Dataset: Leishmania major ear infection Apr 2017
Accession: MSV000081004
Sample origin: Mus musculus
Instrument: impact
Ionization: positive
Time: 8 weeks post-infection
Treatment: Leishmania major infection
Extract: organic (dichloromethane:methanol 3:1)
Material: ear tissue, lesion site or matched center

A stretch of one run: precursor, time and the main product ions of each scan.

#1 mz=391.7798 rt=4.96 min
79.062 <14.1%>
82.073 <8.6%>
86.103 <39.7%>
91.061 <11.0%>
104.116 <27.5%>
118.925 <24.0%>
125.005 <12.4%>
136.936 <46.3%>
138.940 <9.2%>
154.946 <33.9%>
162.953 <39.9%>
172.955 <27.0%>
180.962 <47.4%>
184.079 <12.2%>
190.968 <51.9%>
198.972 <54.1%>
204.990 <8.4%>
214.016 <9.0%>
216.983 <100.0%>
240.042 <11.2%>
258.046 <18.0%>
264.271 <41.0%>
362.262 <38.2%>
371.264 <42.3%>
371.742 <9.2%>
371.772 <14.2%>
380.272 <22.5%>
389.240 <8.6%>

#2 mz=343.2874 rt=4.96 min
79.061 <6.0%>
82.072 <20.9%>
86.103 <66.1%>
87.106 <5.5%>
88.082 <16.7%>
93.076 <5.2%>
96.088 <32.6%>
98.990 <18.8%>
104.111 <8.1%>
105.054 <6.3%>
125.005 <70.8%>
136.003 <7.0%>
143.012 <4.2%>
164.994 <5.5%>
172.116 <4.7%>
184.078 <100.0%>
185.066 <5.5%>
208.219 <8.9%>
250.266 <10.4%>
262.259 <4.4%>
264.272 <28.7%>
265.271 <14.4%>
327.168 <5.5%>
340.365 <7.8%>
341.364 <58.0%>

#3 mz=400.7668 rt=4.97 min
79.060 <7.4%>
86.103 <52.0%>
91.060 <8.8%>
95.091 <11.4%>
98.990 <15.2%>
102.097 <27.2%>
104.111 <11.6%>
116.989 <17.5%>
125.004 <55.2%>
131.001 <14.4%>
143.004 <7.7%>
144.008 <9.5%>
147.008 <6.9%>
163.006 <7.2%>
165.016 <7.5%>
169.019 <15.5%>
170.018 <7.4%>
172.952 <8.8%>
184.076 <100.0%>
190.957 <11.6%>
198.973 <22.4%>
218.996 <6.9%>
222.042 <7.4%>
258.012 <16.7%>
264.282 <8.5%>
293.151 <7.4%>
379.261 <7.8%>
389.239 <7.5%>

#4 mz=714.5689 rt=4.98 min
86.103 <34.2%>
104.114 <3.2%>
125.005 <23.6%>
146.987 <2.3%>
184.077 <100.0%>
185.080 <3.9%>
542.491 <2.0%>

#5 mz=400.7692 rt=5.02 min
86.103 <26.5%>
91.064 <5.5%>
93.076 <5.2%>
94.071 <10.2%>
98.991 <4.1%>
104.111 <10.6%>
105.049 <4.8%>
105.077 <5.2%>
116.990 <8.1%>
125.007 <14.2%>
153.025 <8.8%>
155.005 <3.9%>
156.003 <4.2%>
157.021 <5.8%>
158.016 <5.1%>
183.031 <3.9%>
184.078 <100.0%>
185.078 <8.9%>
192.034 <4.6%>
194.015 <4.5%>
198.946 <4.3%>
219.074 <4.9%>
231.936 <4.4%>
258.010 <4.1%>
264.269 <6.2%>
300.171 <4.7%>
371.241 <5.1%>
380.759 <4.3%>

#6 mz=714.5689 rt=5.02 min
86.104 <25.7%>
104.113 <3.5%>
125.005 <23.0%>
146.986 <2.5%>
184.077 <100.0%>
185.082 <4.6%>
264.273 <2.7%>
542.490 <2.6%>

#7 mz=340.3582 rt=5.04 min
79.050 <7.0%>
83.092 <31.2%>
85.106 <7.3%>
86.065 <11.2%>
86.105 <51.1%>
88.082 <30.9%>
93.077 <11.0%>
94.070 <6.7%>
97.070 <12.1%>
98.992 <48.0%>
100.925 <9.6%>
103.103 <7.9%>
111.120 <8.4%>
125.006 <46.1%>
135.122 <9.0%>
184.075 <34.5%>
185.082 <6.5%>
199.232 <6.5%>
211.061 <8.1%>
228.114 <6.7%>
251.244 <8.4%>
256.263 <7.0%>
262.895 <6.7%>
264.272 <64.6%>
265.275 <10.7%>
295.184 <9.8%>
338.339 <24.7%>
340.358 <100.0%>

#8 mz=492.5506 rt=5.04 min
83.092 <4.9%>
85.108 <2.2%>
86.101 <4.1%>
97.071 <3.5%>
104.112 <7.6%>
109.100 <2.2%>
125.003 <2.4%>
149.101 <3.8%>
167.002 <4.1%>
182.176 <2.3%>
184.077 <11.4%>
198.978 <2.6%>
224.244 <3.3%>
239.137 <2.7%>
242.214 <2.4%>
242.294 <3.7%>
247.144 <4.0%>
249.069 <2.4%>
256.273 <4.1%>
260.126 <2.3%>
261.159 <3.5%>
268.300 <2.8%>
298.351 <3.3%>
299.289 <2.7%>
337.907 <3.1%>
390.005 <3.1%>
490.537 <7.2%>
492.553 <100.0%>

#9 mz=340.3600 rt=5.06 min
82.072 <11.9%>
83.090 <14.2%>
85.108 <10.4%>
86.103 <100.0%>
87.106 <8.6%>
88.060 <7.4%>
88.081 <31.4%>
91.058 <11.3%>
93.076 <16.6%>
95.094 <7.1%>
96.093 <11.3%>
98.992 <22.5%>
104.111 <17.5%>
105.051 <5.9%>
110.100 <6.2%>
113.066 <9.2%>
114.102 <6.2%>
125.004 <26.7%>
135.120 <6.8%>
167.151 <8.6%>
168.145 <6.5%>
184.080 <24.9%>
185.084 <7.7%>
256.253 <5.9%>
264.276 <15.7%>
322.319 <7.7%>
338.344 <31.2%>
340.362 <62.3%>

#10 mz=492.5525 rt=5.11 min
81.077 <5.4%>
82.065 <4.6%>
91.061 <7.6%>
97.110 <4.7%>
98.991 <6.5%>
173.041 <7.6%>
180.958 <6.2%>
184.077 <19.7%>
242.284 <4.1%>
249.072 <33.0%>
250.065 <6.8%>
255.003 <4.1%>
258.048 <4.3%>
265.270 <4.6%>
268.300 <4.7%>
270.321 <9.5%>
284.302 <4.1%>
305.134 <31.1%>
320.337 <5.2%>
356.785 <4.4%>
361.194 <38.5%>
362.205 <5.2%>
415.787 <5.2%>
417.235 <7.6%>
417.266 <11.2%>
473.313 <6.9%>
490.530 <7.1%>
492.550 <100.0%>

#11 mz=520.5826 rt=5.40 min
81.076 <3.0%>
83.094 <5.1%>
85.110 <8.0%>
86.103 <4.6%>
95.090 <2.0%>
97.107 <2.7%>
104.111 <1.8%>
125.003 <1.7%>
131.089 <2.0%>
147.120 <1.9%>
172.130 <1.6%>
184.078 <6.0%>
249.073 <8.0%>
268.302 <4.0%>
270.316 <14.4%>
271.317 <2.8%>
280.271 <2.3%>
296.336 <1.8%>
297.834 <2.1%>
298.349 <6.2%>
305.134 <3.3%>
339.286 <2.3%>
361.198 <2.0%>
418.264 <2.4%>
488.703 <2.1%>
518.467 <1.7%>
518.563 <4.4%>
520.582 <100.0%>

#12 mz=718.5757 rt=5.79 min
81.078 <3.5%>
86.103 <22.9%>
91.062 <2.8%>
93.076 <2.2%>
95.092 <2.2%>
104.112 <2.2%>
125.005 <19.2%>
184.077 <100.0%>
185.080 <5.9%>
575.505 <2.4%>

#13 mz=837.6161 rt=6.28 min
86.103 <18.6%>
87.106 <2.6%>
125.005 <19.3%>
146.986 <3.4%>
184.078 <100.0%>
185.080 <4.9%>

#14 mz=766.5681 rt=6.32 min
81.076 <2.2%>
86.103 <23.7%>
91.061 <2.1%>
125.005 <19.2%>
184.077 <100.0%>
185.080 <7.8%>
341.307 <2.6%>
627.535 <5.4%>
628.538 <2.3%>

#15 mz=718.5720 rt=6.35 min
81.076 <3.7%>
86.103 <27.2%>
95.091 <3.5%>
125.004 <22.0%>
184.077 <100.0%>
185.079 <6.8%>
577.521 <4.3%>
718.569 <2.1%>

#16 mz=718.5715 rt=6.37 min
81.076 <3.3%>
83.093 <3.0%>
86.103 <26.0%>
93.076 <2.6%>
95.092 <3.5%>
98.991 <2.3%>
104.114 <3.5%>
125.005 <23.7%>
184.077 <100.0%>
185.080 <4.2%>
577.520 <2.5%>

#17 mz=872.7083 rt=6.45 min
86.103 <19.3%>
104.114 <2.4%>
125.005 <14.4%>
184.077 <100.0%>
185.080 <5.7%>

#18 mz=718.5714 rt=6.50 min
86.103 <25.1%>
95.092 <2.6%>
125.006 <16.1%>
184.077 <100.0%>
185.081 <5.8%>
577.521 <2.9%>
718.574 <2.5%>

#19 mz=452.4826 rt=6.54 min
88.082 <13.1%>
93.080 <7.3%>
95.056 <7.5%>
95.091 <5.6%>
102.098 <12.4%>
116.112 <7.8%>
130.126 <9.5%>
156.140 <7.1%>
175.013 <4.4%>
200.204 <32.1%>
218.209 <4.1%>
228.229 <19.7%>
284.272 <4.9%>
310.322 <6.1%>
311.180 <4.4%>
340.276 <8.3%>
398.279 <6.1%>
450.271 <3.9%>
452.483 <100.0%>

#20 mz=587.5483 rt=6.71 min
91.062 <5.5%>
95.082 <5.5%>
218.199 <3.9%>
239.103 <3.2%>
240.793 <2.7%>
256.267 <3.9%>
262.908 <3.9%>
264.270 <3.4%>
265.273 <4.6%>
282.148 <2.5%>
282.287 <17.4%>
283.286 <6.0%>
284.241 <4.8%>
286.090 <3.9%>
306.268 <2.7%>
308.285 <5.5%>
309.298 <4.3%>
310.314 <3.0%>
522.553 <6.2%>
543.462 <3.9%>
545.371 <3.4%>
567.541 <5.5%>
585.500 <5.0%>
587.550 <100.0%>

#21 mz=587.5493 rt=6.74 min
84.091 <4.5%>
85.106 <4.5%>
86.104 <7.0%>
95.057 <4.5%>
108.087 <4.2%>
123.099 <5.3%>
124.940 <3.5%>
185.998 <3.7%>
225.261 <3.2%>
250.259 <3.7%>
282.273 <8.0%>
282.304 <4.2%>
283.270 <2.7%>
309.303 <2.5%>
332.178 <4.7%>
427.303 <3.3%>
523.532 <3.5%>
524.497 <2.7%>
539.547 <2.8%>
585.533 <3.8%>
587.550 <100.0%>

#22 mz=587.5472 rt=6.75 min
95.068 <8.3%>
124.940 <5.3%>
137.109 <6.1%>
143.014 <6.4%>
223.901 <4.7%>
238.252 <9.2%>
279.120 <7.2%>
282.254 <9.2%>
282.283 <6.1%>
283.241 <5.6%>
286.033 <3.6%>
298.314 <4.4%>
300.323 <5.0%>
311.318 <5.0%>
405.239 <4.2%>
417.744 <7.2%>
483.345 <4.2%>
571.624 <4.4%>
585.402 <5.0%>
587.546 <100.0%>

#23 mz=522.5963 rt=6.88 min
79.064 <4.8%>
88.083 <3.3%>
91.063 <6.3%>
95.083 <3.8%>
109.105 <3.6%>
130.129 <4.1%>
157.096 <2.6%>
184.074 <1.9%>
236.212 <1.9%>
246.946 <4.5%>
268.296 <4.6%>
298.361 <3.3%>
347.821 <3.9%>
410.419 <4.3%>
480.426 <2.2%>
480.516 <46.4%>
481.519 <16.8%>
518.240 <1.9%>
520.059 <1.9%>
522.597 <100.0%>

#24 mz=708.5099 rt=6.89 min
81.077 <7.3%>
86.103 <18.0%>
91.060 <7.9%>
98.992 <7.2%>
125.005 <19.2%>
147.120 <9.8%>
184.078 <100.0%>
185.081 <11.1%>
251.050 <30.3%>
264.270 <17.1%>
265.276 <7.3%>
282.284 <5.4%>
327.077 <70.2%>
328.084 <10.8%>
383.141 <61.1%>
384.143 <15.6%>
439.204 <77.8%>
440.210 <18.1%>
495.265 <78.2%>
496.269 <28.9%>
497.272 <7.8%>
551.324 <48.2%>
552.330 <18.8%>
607.391 <31.2%>
608.385 <17.3%>
663.453 <29.2%>
664.458 <11.2%>
708.515 <9.1%>

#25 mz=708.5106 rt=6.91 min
86.103 <17.7%>
91.061 <6.7%>
119.090 <3.4%>
125.004 <15.5%>
147.121 <16.3%>
184.078 <50.7%>
186.081 <3.6%>
251.049 <26.0%>
252.048 <3.3%>
264.269 <10.8%>
307.110 <8.4%>
327.079 <86.5%>
328.082 <17.2%>
383.139 <75.1%>
384.149 <17.4%>
439.204 <79.4%>
440.208 <19.7%>
495.265 <100.0%>
496.268 <31.5%>
551.329 <54.3%>
552.330 <18.7%>
553.331 <4.9%>
607.389 <55.3%>
608.393 <18.4%>
663.452 <26.0%>
664.455 <11.2%>
705.632 <2.9%>
708.517 <3.3%>

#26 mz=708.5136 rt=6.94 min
91.061 <10.4%>
125.004 <3.4%>
147.122 <20.5%>
148.126 <2.9%>
184.078 <11.8%>
251.050 <35.6%>
252.052 <4.4%>
307.112 <10.5%>
327.080 <100.0%>
328.083 <19.1%>
363.171 <3.2%>
383.142 <88.3%>
384.145 <22.2%>
439.204 <86.5%>
440.209 <23.1%>
441.213 <3.5%>
495.268 <98.6%>
496.270 <31.2%>
497.274 <4.1%>
551.330 <53.8%>
552.333 <14.8%>
553.335 <3.0%>
607.393 <51.4%>
608.395 <22.6%>
609.401 <3.1%>
663.456 <33.7%>
664.457 <11.0%>
708.515 <10.7%>

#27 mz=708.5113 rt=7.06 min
91.061 <4.1%>
147.121 <17.3%>
184.077 <6.9%>
251.049 <26.3%>
252.054 <4.0%>
307.110 <9.9%>
327.079 <75.7%>
328.082 <11.9%>
363.176 <3.3%>
383.141 <71.9%>
384.145 <16.6%>
385.147 <3.1%>
439.204 <80.5%>
440.207 <22.4%>
441.209 <4.8%>
495.267 <100.0%>
496.271 <30.7%>
497.270 <6.6%>
551.330 <46.2%>
552.334 <18.0%>
553.338 <2.9%>
607.392 <43.5%>
608.393 <21.2%>
609.397 <3.1%>
663.454 <24.8%>
664.457 <9.0%>
708.507 <4.1%>

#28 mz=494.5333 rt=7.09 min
81.078 <4.2%>
83.089 <3.1%>
85.090 <3.3%>
85.106 <1.9%>
87.049 <4.9%>
88.075 <2.3%>
100.075 <2.3%>
102.097 <9.7%>
104.114 <3.0%>
109.108 <4.0%>
144.147 <3.4%>
158.150 <3.0%>
195.032 <2.8%>
238.083 <1.8%>
242.250 <14.8%>
243.257 <4.0%>
256.224 <3.0%>
256.302 <2.2%>
270.280 <10.3%>
272.299 <3.3%>
274.234 <2.8%>
276.273 <1.9%>
284.313 <5.0%>
324.328 <3.0%>
368.395 <3.2%>
413.323 <2.1%>
492.511 <9.7%>
494.532 <100.0%>

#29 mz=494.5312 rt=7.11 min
82.075 <5.7%>
83.093 <3.2%>
86.066 <2.3%>
88.083 <9.7%>
95.074 <2.1%>
97.073 <3.2%>
116.114 <9.7%>
130.129 <2.9%>
152.148 <2.3%>
200.205 <3.8%>
213.244 <3.1%>
242.253 <16.5%>
242.287 <4.5%>
243.246 <3.7%>
256.267 <8.2%>
257.274 <2.5%>
270.279 <8.1%>
270.313 <3.0%>
280.312 <3.2%>
284.299 <12.7%>
298.314 <4.8%>
320.241 <2.7%>
473.170 <2.7%>
489.578 <2.3%>
492.178 <2.6%>
492.489 <6.5%>
492.529 <6.7%>
494.530 <100.0%>

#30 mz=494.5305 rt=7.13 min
85.109 <5.4%>
88.084 <11.4%>
95.094 <2.2%>
97.074 <2.0%>
97.113 <3.3%>
100.081 <2.2%>
102.095 <6.0%>
111.078 <2.5%>
130.128 <4.5%>
142.125 <2.9%>
172.177 <2.6%>
184.082 <2.0%>
186.189 <2.3%>
200.207 <1.9%>
225.254 <2.6%>
240.237 <2.8%>
242.251 <16.8%>
242.289 <2.2%>
243.254 <6.9%>
256.262 <9.3%>
270.284 <5.4%>
284.247 <2.0%>
284.299 <5.5%>
361.121 <3.8%>
363.165 <2.3%>
449.336 <2.6%>
492.505 <11.3%>
494.534 <100.0%>

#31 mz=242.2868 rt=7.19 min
77.010 <6.3%>
84.089 <7.9%>
129.054 <25.9%>
183.070 <9.8%>
225.144 <10.1%>
242.287 <100.0%>

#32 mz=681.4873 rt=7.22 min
81.077 <5.1%>
82.073 <12.2%>
91.061 <7.8%>
93.077 <8.1%>
95.091 <9.4%>
96.088 <6.2%>
147.122 <12.8%>
236.238 <5.6%>
238.254 <10.8%>
250.256 <100.0%>
251.048 <9.5%>
251.259 <14.2%>
252.271 <6.9%>
264.272 <10.1%>
268.270 <5.2%>
270.280 <4.9%>
327.080 <53.1%>
328.081 <5.8%>
383.141 <25.3%>
439.205 <41.7%>
440.211 <7.6%>
495.267 <40.4%>
496.271 <14.2%>
551.331 <23.0%>
552.329 <13.0%>
607.398 <22.4%>
663.461 <6.0%>
664.459 <5.2%>

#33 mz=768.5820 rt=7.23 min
79.063 <3.7%>
81.077 <6.5%>
83.093 <5.6%>
85.109 <3.9%>
86.103 <29.4%>
91.061 <3.2%>
93.076 <2.9%>
95.093 <5.4%>
97.108 <4.6%>
102.134 <3.0%>
104.114 <2.1%>
105.075 <2.1%>
120.971 <3.4%>
125.005 <17.9%>
146.987 <8.6%>
164.014 <3.9%>
184.078 <100.0%>
185.080 <5.9%>
341.310 <3.2%>
563.539 <5.2%>
627.533 <6.8%>
707.498 <3.0%>
709.510 <8.5%>
710.522 <3.8%>
768.582 <8.0%>

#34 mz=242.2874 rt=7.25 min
113.023 <10.2%>
123.120 <9.1%>
129.052 <28.5%>
130.052 <7.7%>
131.031 <9.9%>
145.042 <11.3%>
147.041 <10.6%>
159.091 <5.1%>
194.058 <11.3%>
201.079 <6.6%>
223.167 <7.7%>
242.290 <100.0%>

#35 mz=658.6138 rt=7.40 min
83.092 <8.5%>
95.086 <9.4%>
109.105 <7.6%>
133.108 <6.2%>
143.093 <6.2%>
168.045 <5.6%>
184.121 <8.3%>
212.154 <7.8%>
217.200 <5.8%>
250.249 <13.4%>
251.046 <9.1%>
254.291 <12.5%>
255.289 <6.2%>
259.252 <5.6%>
264.275 <13.8%>
280.304 <7.4%>
327.069 <8.9%>
347.343 <5.8%>
423.520 <5.8%>
495.249 <11.2%>
513.527 <8.9%>
622.603 <13.6%>
623.608 <13.6%>
624.605 <5.8%>
627.626 <6.2%>
640.603 <39.3%>
641.604 <11.2%>
658.608 <100.0%>

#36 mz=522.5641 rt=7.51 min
83.055 <4.5%>
83.089 <4.2%>
85.103 <4.3%>
88.081 <9.8%>
102.099 <7.6%>
124.092 <4.8%>
144.144 <5.8%>
164.014 <5.5%>
184.082 <3.7%>
231.193 <4.0%>
238.264 <3.7%>
255.089 <4.2%>
256.271 <4.5%>
269.268 <4.0%>
270.237 <4.2%>
270.282 <21.3%>
271.291 <7.0%>
282.271 <4.0%>
284.265 <3.8%>
284.294 <5.3%>
285.302 <5.6%>
327.352 <4.3%>
354.282 <3.7%>
478.670 <3.8%>
518.174 <3.5%>
520.278 <3.5%>
520.545 <22.3%>
522.563 <100.0%>

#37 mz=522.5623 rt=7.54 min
79.061 <2.5%>
85.108 <6.5%>
88.083 <18.8%>
93.077 <3.3%>
102.100 <2.3%>
114.095 <4.3%>
115.079 <2.1%>
124.942 <3.6%>
142.125 <2.4%>
181.201 <2.2%>
186.179 <3.4%>
188.001 <2.3%>
209.933 <3.4%>
254.291 <2.8%>
256.297 <2.8%>
270.283 <32.0%>
270.310 <7.7%>
284.296 <11.3%>
285.260 <2.5%>
285.297 <3.9%>
312.330 <2.2%>
367.956 <2.1%>
481.232 <2.9%>
502.546 <3.7%>
520.300 <2.6%>
520.474 <2.3%>
520.546 <17.7%>
522.563 <100.0%>

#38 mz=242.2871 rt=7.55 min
85.108 <7.3%>
95.017 <7.0%>
111.041 <13.3%>
124.090 <7.3%>
129.053 <12.2%>
131.032 <6.3%>
149.056 <7.7%>
162.153 <9.4%>
203.903 <9.8%>
228.128 <9.4%>
242.289 <100.0%>

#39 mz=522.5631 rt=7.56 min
81.075 <5.2%>
82.074 <1.8%>
86.068 <1.6%>
88.080 <5.1%>
91.061 <2.6%>
95.092 <1.4%>
102.098 <4.5%>
105.081 <1.5%>
116.113 <3.5%>
121.103 <2.0%>
144.145 <1.6%>
156.145 <2.1%>
198.191 <1.4%>
256.305 <2.6%>
270.234 <2.5%>
270.284 <14.5%>
270.316 <4.9%>
271.294 <2.9%>
284.294 <6.2%>
285.304 <3.0%>
327.353 <4.9%>
450.551 <2.7%>
465.147 <2.4%>
481.953 <2.3%>
506.586 <2.0%>
520.544 <17.7%>
520.762 <2.1%>
522.560 <100.0%>

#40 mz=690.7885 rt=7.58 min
81.068 <2.9%>
82.055 <2.3%>
82.072 <7.4%>
85.108 <4.3%>
86.109 <1.9%>
87.054 <1.9%>
90.984 <1.8%>
93.079 <2.8%>
95.094 <2.7%>
105.077 <2.1%>
139.074 <2.0%>
184.075 <13.0%>
252.273 <4.1%>
253.279 <3.1%>
254.286 <2.1%>
264.272 <42.8%>
265.278 <5.9%>
282.280 <7.1%>
282.323 <1.8%>
283.291 <2.6%>
438.521 <4.3%>
439.504 <1.9%>
466.533 <11.6%>
494.566 <2.0%>
495.582 <2.6%>
688.611 <3.7%>
688.777 <3.5%>
690.783 <100.0%>

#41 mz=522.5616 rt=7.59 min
75.051 <1.6%>
85.073 <2.1%>
85.108 <3.6%>
88.083 <9.1%>
102.092 <3.4%>
105.048 <2.2%>
116.114 <1.5%>
154.040 <1.9%>
203.133 <1.6%>
213.221 <2.3%>
228.231 <2.1%>
229.221 <1.8%>
235.236 <1.9%>
238.117 <1.6%>
250.252 <1.9%>
269.266 <1.8%>
270.280 <12.5%>
270.314 <3.2%>
279.280 <2.7%>
282.317 <2.3%>
284.297 <8.6%>
285.299 <1.9%>
324.328 <1.6%>
340.357 <3.6%>
468.244 <1.8%>
520.438 <2.0%>
520.558 <10.9%>
522.561 <100.0%>

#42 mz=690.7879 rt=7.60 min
81.077 <2.8%>
82.072 <6.8%>
83.092 <2.0%>
85.072 <2.5%>
85.110 <2.9%>
89.066 <1.7%>
95.090 <3.4%>
105.049 <3.0%>
125.005 <2.8%>
148.099 <2.1%>
184.076 <4.0%>
252.270 <4.4%>
254.296 <1.8%>
264.229 <4.1%>
264.272 <33.2%>
265.115 <1.9%>
265.278 <7.5%>
282.278 <5.6%>
282.314 <1.7%>
339.282 <1.7%>
438.505 <4.1%>
439.502 <1.9%>
466.534 <4.4%>
480.536 <3.1%>
538.593 <2.1%>
684.591 <2.8%>
688.783 <2.4%>
690.784 <100.0%>

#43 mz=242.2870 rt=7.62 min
113.066 <14.4%>
129.050 <18.5%>
147.041 <9.5%>
151.069 <9.9%>
242.287 <100.0%>

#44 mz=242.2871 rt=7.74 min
77.018 <5.1%>
94.069 <7.3%>
113.021 <4.5%>
119.060 <9.6%>
129.054 <8.6%>
131.074 <4.8%>
132.033 <9.9%>
145.043 <11.5%>
147.051 <16.0%>
155.071 <10.2%>
225.167 <14.4%>
242.285 <100.0%>

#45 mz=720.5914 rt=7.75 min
81.076 <2.2%>
86.104 <30.1%>
87.105 <2.2%>
104.113 <3.3%>
125.005 <23.2%>
184.077 <100.0%>
185.080 <6.3%>
716.801 <2.3%>
717.805 <2.5%>
720.598 <3.6%>

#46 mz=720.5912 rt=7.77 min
86.103 <17.1%>
104.113 <2.4%>
125.005 <16.1%>
184.077 <100.0%>
185.079 <3.0%>
717.797 <2.3%>

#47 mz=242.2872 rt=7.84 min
81.006 <10.2%>
113.020 <14.2%>
147.036 <11.0%>
183.182 <4.7%>
198.244 <15.7%>
225.145 <7.9%>
242.289 <100.0%>

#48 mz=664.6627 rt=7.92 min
79.062 <7.4%>
81.077 <9.4%>
82.073 <33.1%>
93.076 <6.5%>
95.092 <5.0%>
96.087 <5.1%>
107.093 <3.2%>
236.245 <5.3%>
238.257 <7.4%>
250.257 <100.0%>
251.260 <17.9%>
252.267 <5.0%>
264.274 <18.9%>
265.272 <3.3%>
268.266 <11.8%>
282.284 <2.7%>
646.640 <5.1%>
647.660 <2.2%>

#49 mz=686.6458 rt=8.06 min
87.055 <6.5%>
105.077 <7.0%>
125.063 <5.6%>
138.100 <7.4%>
184.075 <8.1%>
186.122 <7.4%>
187.117 <6.3%>
201.167 <6.5%>
221.088 <6.1%>
238.258 <5.6%>
270.283 <12.8%>
305.273 <6.3%>
308.291 <5.4%>
385.788 <7.2%>
387.384 <7.6%>
402.371 <7.2%>
425.377 <5.8%>
442.401 <6.3%>
470.057 <7.4%>
542.583 <5.4%>
568.573 <6.5%>
589.817 <5.6%>
633.621 <5.8%>
651.651 <7.2%>
668.634 <16.6%>
669.659 <11.9%>
680.701 <5.4%>
686.650 <100.0%>

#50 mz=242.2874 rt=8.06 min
85.106 <18.3%>
95.013 <8.4%>
107.066 <5.1%>
129.055 <29.7%>
131.033 <9.2%>
145.042 <20.5%>
223.171 <8.4%>
227.120 <9.2%>
242.289 <100.0%>

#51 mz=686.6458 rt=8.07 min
79.062 <14.6%>
91.065 <13.3%>
93.077 <13.0%>
95.093 <29.2%>
105.074 <14.6%>
107.092 <7.8%>
111.120 <8.1%>
116.064 <9.7%>
133.112 <9.9%>
167.058 <7.3%>
184.082 <8.6%>
237.163 <7.0%>
240.996 <8.6%>
251.268 <9.4%>
372.362 <9.7%>
387.377 <10.4%>
388.403 <8.6%>
400.390 <7.8%>
439.507 <8.6%>
493.458 <7.3%>
500.519 <16.7%>
541.599 <7.6%>
650.617 <11.2%>
651.619 <8.4%>
662.280 <7.6%>
668.615 <9.4%>
683.696 <8.6%>
686.640 <100.0%>
